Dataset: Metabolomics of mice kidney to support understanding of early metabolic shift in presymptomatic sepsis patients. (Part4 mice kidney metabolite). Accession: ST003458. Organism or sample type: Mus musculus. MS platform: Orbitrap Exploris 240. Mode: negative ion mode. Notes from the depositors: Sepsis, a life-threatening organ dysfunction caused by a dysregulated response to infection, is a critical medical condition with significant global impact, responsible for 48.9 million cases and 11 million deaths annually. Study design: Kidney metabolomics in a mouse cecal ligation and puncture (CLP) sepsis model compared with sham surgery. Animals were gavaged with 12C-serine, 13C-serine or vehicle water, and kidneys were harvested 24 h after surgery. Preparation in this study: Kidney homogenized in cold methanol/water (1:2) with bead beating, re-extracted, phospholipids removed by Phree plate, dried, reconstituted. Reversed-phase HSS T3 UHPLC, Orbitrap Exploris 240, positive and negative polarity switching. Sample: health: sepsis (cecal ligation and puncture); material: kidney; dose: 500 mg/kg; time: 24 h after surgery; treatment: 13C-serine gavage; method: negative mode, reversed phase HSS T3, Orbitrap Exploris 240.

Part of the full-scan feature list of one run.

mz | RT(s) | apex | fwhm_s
182.059 | 81 | 2.7e5 | 3
136.863 | 81 | 2.6e5 | 8
224.804 | 81 | 2.5e5 | 3
216.099 | 81 | 2.5e5 | 3
143.952 | 81 | 2.2e5 | 5
242.080 | 81 | 2.0e5 | 3
266.088 | 81 | 2.0e5 | 4
335.078 | 81 | 1.8e5 | 5
260.089 | 81 | 1.7e5 | 6
282.921 | 81 | 1.6e5 | 3
186.934 | 81 | 1.5e5 | 5
233.930 | 81 | 1.4e5 | 7
210.008 | 81 | 1.4e5 | 3
377.049 | 81 | 1.3e5 | 3
142.944 | 81 | 1.2e5 | 3
141.936 | 81 | 1.2e5 | 5
284.918 | 81 | 1.1e5 | 3
241.002 | 81 | 1.1e5 | 3
492.113 | 81 | 4.8e5 | 3
332.066 | 81 | 4.0e5 | 3
185.947 | 81 | 2.7e5 | 4
423.963 | 81 | 2.5e5 | 4
459.940 | 81 | 2.3e5 | 3
175.942 | 81 | 1.6e5 | 6
306.083 | 81 | 1.3e5 | 3
189.940 | 81 | 1.2e5 | 4
560.140 | 81 | 1.1e5 | 3
260.125 | 82 | 4.4e5 | 3
345.863 | 82 | 3.7e5 | 4
347.861 | 82 | 3.6e5 | 4
343.066 | 82 | 2.0e5 | 3
317.147 | 82 | 1.9e5 | 3
267.945 | 82 | 1.7e5 | 4
254.981 | 82 | 1.6e5 | 4
262.105 | 82 | 1.3e5 | 3
301.163 | 82 | 1.3e5 | 3
349.857 | 82 | 1.0e5 | 4
287.008 | 82 | 9.2e4 | 4
283.078 | 83 | 3.4e5 | 5
272.054 | 83 | 1.8e5 | 3
274.919 | 83 | 1.4e5 | 5
114.031 | 83 | 1.3e5 | 3
97.004 | 83 | 9.7e4 | 2
289.115 | 83 | 6.3e5 | 3
300.040 | 83 | 5.3e5 | 3
271.105 | 83 | 1.1e5 | 3
215.160 | 84 | 5.9e5 | 3
152.120 | 84 | 2.8e5 | 3
145.062 | 84 | 2.3e5 | 4
105.019 | 84 | 1.7e5 | 3
313.953 | 84 | 1.3e5 | 3
273.121 | 84 | 1.2e5 | 3
162.839 | 85 | 6.7e5 | 5
160.842 | 85 | 6.5e5 | 5
184.986 | 85 | 5.7e5 | 3
261.073 | 85 | 5.0e5 | 3
206.103 | 85 | 3.6e5 | 3
166.975 | 85 | 2.3e5 | 3
146.082 | 85 | 2.2e5 | 3
164.836 | 85 | 1.9e5 | 5
186.983 | 85 | 1.8e5 | 3
112.988 | 85 | 1.7e5 | 3
246.110 | 85 | 1.5e5 | 3
244.992 | 85 | 1.2e5 | 3
263.002 | 85 | 6.2e5 | 3
130.999 | 85 | 1.3e5 | 3
197.808 | 86 | 6.1e5 | 3
195.811 | 86 | 4.9e5 | 3
125.873 | 86 | 4.8e5 | 4
215.869 | 86 | 4.7e5 | 4
225.897 | 86 | 4.5e5 | 4
217.866 | 86 | 4.1e5 | 3
237.934 | 86 | 3.4e5 | 3
127.870 | 86 | 3.0e5 | 4
205.840 | 86 | 2.8e5 | 3
207.837 | 86 | 2.8e5 | 4
199.805 | 86 | 2.8e5 | 3
116.929 | 86 | 2.3e5 | 11
227.895 | 86 | 2.0e5 | 4
255.822 | 86 | 2.0e5 | 3
257.819 | 86 | 2.0e5 | 3
219.845 | 86 | 1.5e5 | 3
247.963 | 86 | 1.3e5 | 7
197.902 | 86 | 1.2e5 | 4
161.850 | 86 | 1.1e5 | 5
219.863 | 86 | 1.1e5 | 3
163.847 | 86 | 1.0e5 | 3
277.905 | 86 | 1.0e5 | 3
170.833 | 86 | 9.3e4 | 6
209.834 | 86 | 8.9e4 | 3
135.902 | 87 | 3.7e5 | 4
233.078 | 87 | 3.2e5 | 4
137.899 | 87 | 1.1e5 | 4
345.178 | 87 | 9.2e4 | 4
133.992 | 87 | 2.3e5 | 3
287.052 | 87 | 2.3e5 | 4
185.057 | 87 | 1.3e5 | 4
111.020 | 87 | 9.7e4 | 4
219.099 | 88 | 5.1e5 | 3
302.147 | 88 | 4.2e5 | 3
179.056 | 88 | 3.3e5 | 3
116.929 | 88 | 2.5e5 | 3
417.917 | 88 | 2.1e5 | 3
203.067 | 88 | 2.0e5 | 3
229.937 | 88 | 1.6e5 | 3
308.971 | 88 | 1.0e5 | 6
289.141 | 88 | 9.2e4 | 3
160.062 | 89 | 6.9e5 | 3
380.167 | 89 | 6.5e5 | 3
328.036 | 89 | 6.2e5 | 3
220.083 | 89 | 5.0e5 | 3
103.004 | 89 | 4.3e5 | 3
283.078 | 89 | 3.8e5 | 4
259.986 | 89 | 3.2e5 | 3
370.047 | 89 | 3.0e5 | 3
266.088 | 89 | 2.5e5 | 3
388.058 | 89 | 2.3e5 | 3
374.042 | 89 | 2.2e5 | 3
284.046 | 89 | 1.7e5 | 3
214.989 | 89 | 1.7e5 | 3
101.024 | 89 | 1.6e5 | 5
406.112 | 89 | 1.5e5 | 3
329.044 | 89 | 1.2e5 | 3
75.009 | 89 | 1.2e5 | 6
260.089 | 89 | 1.1e5 | 3
345.088 | 89 | 1.0e5 | 3
142.051 | 89 | 1.0e5 | 3
384.072 | 89 | 9.8e4 | 6
503.121 | 89 | 9.7e4 | 3
274.105 | 89 | 9.6e4 | 3
486.975 | 89 | 9.5e4 | 3
300.990 | 89 | 9.3e4 | 3
119.035 | 89 | 2.6e5 | 5
173.057 | 89 | 1.5e5 | 3
195.051 | 90 | 2.7e5 | 4
149.046 | 91 | 6.4e5 | 3
296.917 | 91 | 5.6e5 | 2
247.962 | 91 | 3.9e5 | 3
110.958 | 91 | 2.8e5 | 3
239.931 | 91 | 2.7e5 | 3
298.914 | 91 | 1.9e5 | 2
260.940 | 91 | 1.8e5 | 2
344.947 | 91 | 1.7e5 | 3
100.934 | 91 | 1.7e5 | 3
277.904 | 91 | 1.5e5 | 2
187.019 | 91 | 1.3e5 | 3
197.808 | 91 | 1.3e5 | 6
131.035 | 91 | 1.1e5 | 3
263.038 | 91 | 1.0e5 | 3
228.846 | 91 | 1.0e5 | 5
145.931 | 91 | 6.2e5 | 20
178.880 | 91 | 5.3e5 | 3
180.879 | 91 | 2.1e5 | 2
183.848 | 91 | 2.1e5 | 3
159.869 | 91 | 1.8e5 | 3
185.845 | 91 | 1.5e5 | 3
229.987 | 91 | 9.9e4 | 4
178.978 | 92 | 5.6e5 | 7
225.897 | 92 | 5.1e5 | 4
206.973 | 92 | 5.0e5 | 7
135.902 | 92 | 4.2e5 | 4
215.869 | 92 | 3.0e5 | 4
125.873 | 92 | 2.7e5 | 4
271.105 | 92 | 2.6e5 | 3
217.866 | 92 | 2.1e5 | 4
127.870 | 92 | 1.7e5 | 5
227.894 | 92 | 1.6e5 | 4
205.840 | 92 | 1.4e5 | 6
207.837 | 92 | 1.4e5 | 5
137.899 | 92 | 1.1e5 | 4
197.902 | 92 | 1.0e5 | 4
347.071 | 93 | 4.0e5 | 3
129.936 | 93 | 3.8e5 | 3
116.929 | 93 | 3.2e5 | 5
269.055 | 93 | 3.2e5 | 3
233.078 | 93 | 3.0e5 | 3
222.098 | 93 | 1.8e5 | 3
302.055 | 93 | 1.7e5 | 3
173.926 | 93 | 1.5e5 | 3
144.923 | 93 | 1.4e5 | 3
101.941 | 93 | 1.3e5 | 5
85.947 | 93 | 1.3e5 | 3
271.052 | 93 | 1.2e5 | 2
189.088 | 93 | 7.3e5 | 2
244.167 | 93 | 5.4e5 | 2
274.105 | 93 | 4.4e5 | 2
198.936 | 93 | 3.9e5 | 56
216.099 | 93 | 3.5e5 | 3
155.046 | 93 | 3.2e5 | 2
261.073 | 93 | 2.8e5 | 2
243.062 | 93 | 2.6e5 | 2
188.942 | 93 | 2.5e5 | 3
303.131 | 93 | 2.2e5 | 3
243.028 | 93 | 2.2e5 | 2
336.092 | 93 | 1.8e5 | 3
338.110 | 93 | 1.7e5 | 2
258.075 | 93 | 1.7e5 | 3
240.018 | 93 | 1.5e5 | 2
159.078 | 93 | 1.5e5 | 3
203.068 | 93 | 1.4e5 | 3
260.089 | 93 | 1.3e5 | 4
157.931 | 93 | 1.3e5 | 3
128.035 | 93 | 1.3e5 | 3
170.941 | 93 | 1.2e5 | 57
233.042 | 93 | 1.1e5 | 2
253.050 | 93 | 1.1e5 | 2
274.985 | 93 | 1.1e5 | 3
287.136 | 93 | 1.0e5 | 2
403.183 | 93 | 1.0e5 | 2
160.062 | 93 | 9.2e4 | 3
99.009 | 94 | 5.0e5 | 3
191.020 | 94 | 3.3e5 | 3
129.019 | 94 | 2.5e5 | 3
162.982 | 94 | 2.1e5 | 22
142.999 | 94 | 2.0e5 | 3
208.986 | 94 | 1.8e5 | 2
355.009 | 94 | 1.7e5 | 3
262.105 | 94 | 1.7e5 | 2
111.009 | 94 | 1.7e5 | 3
229.048 | 94 | 1.4e5 | 3
225.985 | 94 | 9.0e4 | 2
315.885 | 95 | 2.6e5 | 3
254.015 | 95 | 2.2e5 | 3
103.004 | 95 | 1.8e5 | 3
404.081 | 95 | 1.5e5 | 2
223.039 | 95 | 1.3e5 | 3
326.065 | 95 | 1.1e5 | 2
457.113 | 95 | 1.9e5 | 2
253.131 | 95 | 1.5e5 | 3
358.045 | 95 | 9.3e4 | 3
275.022 | 96 | 3.3e5 | 2
71.014 | 96 | 2.2e5 | 4
227.937 | 96 | 1.3e5 | 3
331.948 | 97 | 4.4e5 | 3
207.051 | 98 | 4.5e5 | 4
221.902 | 98 | 2.9e5 | 5
257.879 | 98 | 1.8e5 | 5
215.937 | 98 | 1.3e5 | 4
275.089 | 98 | 5.0e5 | 4
331.916 | 98 | 1.9e5 | 4
333.913 | 98 | 1.1e5 | 4
116.929 | 99 | 2.2e5 | 6
196.029 | 101 | 2.8e5 | 4
317.937 | 101 | 1.2e5 | 4
287.926 | 101 | 1.2e5 | 4
207.837 | 102 | 4.5e5 | 9
205.840 | 102 | 4.2e5 | 9
100.934 | 102 | 3.9e5 | 6
197.808 | 102 | 2.3e5 | 11
195.811 | 102 | 1.9e5 | 10
161.850 | 102 | 1.8e5 | 9
257.819 | 102 | 1.5e5 | 10
255.822 | 102 | 1.5e5 | 11
221.842 | 102 | 1.4e5 | 11
209.834 | 102 | 1.3e5 | 11
199.805 | 102 | 1.2e5 | 11
144.923 | 102 | 1.1e5 | 7
219.845 | 103 | 1.9e5 | 10
163.847 | 103 | 1.7e5 | 9
254.982 | 103 | 1.3e5 | 4
179.997 | 103 | 1.1e5 | 4
270.911 | 104 | 1.2e5 | 4
116.929 | 105 | 2.4e5 | 12
187.874 | 105 | 1.1e5 | 9
129.867 | 105 | 1.0e5 | 10
153.913 | 105 | 9.9e4 | 9
207.931 | 106 | 5.6e5 | 11
197.902 | 106 | 3.6e5 | 9
163.941 | 106 | 1.5e5 | 11
123.902 | 106 | 1.5e5 | 8
101.941 | 106 | 1.3e5 | 26
145.014 | 106 | 1.2e5 | 6
199.899 | 106 | 1.2e5 | 10
219.863 | 106 | 1.1e5 | 9
269.879 | 106 | 1.1e5 | 5
179.936 | 106 | 1.1e5 | 11
101.024 | 106 | 9.2e4 | 6
279.908 | 106 | 9.1e4 | 5
238.875 | 106 | 8.9e4 | 9
178.978 | 106 | 7.2e5 | 12
201.136 | 106 | 3.1e5 | 3
229.874 | 106 | 1.4e5 | 11
239.903 | 106 | 9.8e4 | 11
132.868 | 107 | 3.8e5 | 5
134.865 | 107 | 3.2e5 | 5
155.874 | 107 | 1.9e5 | 5
196.073 | 107 | 1.3e5 | 3
136.863 | 107 | 1.3e5 | 6
157.872 | 107 | 1.2e5 | 5
307.856 | 107 | 9.0e4 | 11
170.871 | 107 | 8.9e4 | 19
230.115 | 108 | 2.2e5 | 3
290.099 | 108 | 1.1e5 | 3
175.025 | 108 | 4.5e5 | 3
322.045 | 110 | 5.5e5 | 3
403.141 | 110 | 6.1e5 | 3
449.147 | 110 | 5.7e5 | 3
262.002 | 110 | 4.8e5 | 3
419.933 | 110 | 3.9e5 | 5
270.010 | 110 | 3.9e5 | 3
316.036 | 110 | 2.8e5 | 3
133.014 | 110 | 2.6e5 | 4
446.061 | 110 | 2.5e5 | 3
330.072 | 110 | 2.5e5 | 3
251.973 | 110 | 2.3e5 | 3
146.046 | 110 | 2.3e5 | 3
349.120 | 110 | 2.0e5 | 3
303.005 | 110 | 1.6e5 | 3
318.043 | 110 | 1.3e5 | 3
517.134 | 110 | 1.2e5 | 3
286.062 | 110 | 1.2e5 | 3
373.927 | 110 | 1.2e5 | 4
198.994 | 110 | 1.2e5 | 3
241.945 | 110 | 1.1e5 | 3
177.040 | 110 | 1.1e5 | 3
491.006 | 110 | 1.0e5 | 3
324.036 | 110 | 9.3e4 | 3
278.049 | 110 | 9.1e4 | 3
242.015 | 110 | 9.0e4 | 3
400.055 | 111 | 3.1e5 | 3
653.940 | 111 | 1.2e5 | 3
250.965 | 112 | 2.1e5 | 5
328.982 | 112 | 1.9e5 | 3
240.937 | 112 | 1.6e5 | 5
276.139 | 112 | 1.5e5 | 3
143.935 | 112 | 1.0e5 | 17
242.934 | 112 | 9.2e4 | 5
348.859 | 112 | 1.8e5 | 14
206.973 | 114 | 6.4e5 | 14
356.099 | 114 | 2.1e5 | 3
304.869 | 114 | 2.0e5 | 14
239.903 | 114 | 9.4e4 | 12
164.836 | 114 | 1.1e5 | 13
337.997 | 115 | 3.5e5 | 3
348.026 | 115 | 2.7e5 | 3
173.093 | 115 | 2.2e5 | 3
303.029 | 115 | 9.9e4 | 3
332.110 | 116 | 2.9e5 | 3
272.173 | 116 | 2.4e5 | 3
160.842 | 116 | 3.7e5 | 13
162.839 | 116 | 3.5e5 | 8
116.035 | 117 | 1.4e5 | 4
124.007 | 118 | 3.6e5 | 5
197.808 | 118 | 2.0e5 | 12
195.811 | 118 | 1.8e5 | 9
255.822 | 118 | 1.7e5 | 10
257.819 | 118 | 1.5e5 | 11
250.929 | 118 | 1.3e5 | 4
333.121 | 118 | 1.0e5 | 3
199.805 | 118 | 1.0e5 | 10
260.958 | 118 | 9.7e4 | 3
244.167 | 118 | 9.7e4 | 4
240.900 | 118 | 9.2e4 | 3
177.040 | 119 | 2.9e5 | 4
317.937 | 119 | 2.9e5 | 4
119.035 | 119 | 1.9e5 | 3
243.900 | 119 | 1.6e5 | 3
265.929 | 119 | 1.5e5 | 4
173.926 | 119 | 1.3e5 | 8
274.104 | 119 | 9.2e4 | 3
116.929 | 120 | 2.7e5 | 6
303.083 | 121 | 1.3e5 | 3
257.078 | 121 | 1.1e5 | 4
219.845 | 122 | 2.3e5 | 12
229.874 | 122 | 1.5e5 | 13
221.842 | 122 | 1.4e5 | 12
100.934 | 123 | 6.5e5 | 3
207.837 | 123 | 5.4e5 | 8
205.840 | 123 | 5.2e5 | 8
227.894 | 123 | 4.0e5 | 13
197.902 | 123 | 3.5e5 | 10
137.899 | 123 | 3.3e5 | 14
129.936 | 123 | 3.3e5 | 8
163.847 | 123 | 2.1e5 | 8
209.834 | 123 | 1.9e5 | 9
161.850 | 123 | 1.9e5 | 9
144.923 | 123 | 1.8e5 | 7
187.874 | 123 | 1.4e5 | 7
219.863 | 123 | 1.4e5 | 7
199.899 | 123 | 1.2e5 | 10
119.908 | 123 | 1.2e5 | 2
85.947 | 123 | 1.1e5 | 3
129.867 | 123 | 1.1e5 | 8
238.875 | 123 | 9.1e4 | 11
189.871 | 123 | 9.0e4 | 7
229.952 | 126 | 4.2e5 | 4
313.004 | 126 | 3.5e5 | 4
268.978 | 126 | 3.2e5 | 4
232.976 | 126 | 3.0e5 | 4
188.949 | 126 | 2.6e5 | 4
187.978 | 126 | 2.4e5 | 5
221.012 | 126 | 1.9e5 | 4
144.959 | 126 | 1.9e5 | 4
229.972 | 126 | 1.7e5 | 5
185.962 | 126 | 1.7e5 | 4
203.014 | 126 | 1.7e5 | 4
92.034 | 126 | 1.5e5 | 3
87.009 | 126 | 1.4e5 | 4
201.038 | 126 | 1.2e5 | 4
71.014 | 126 | 1.0e5 | 4
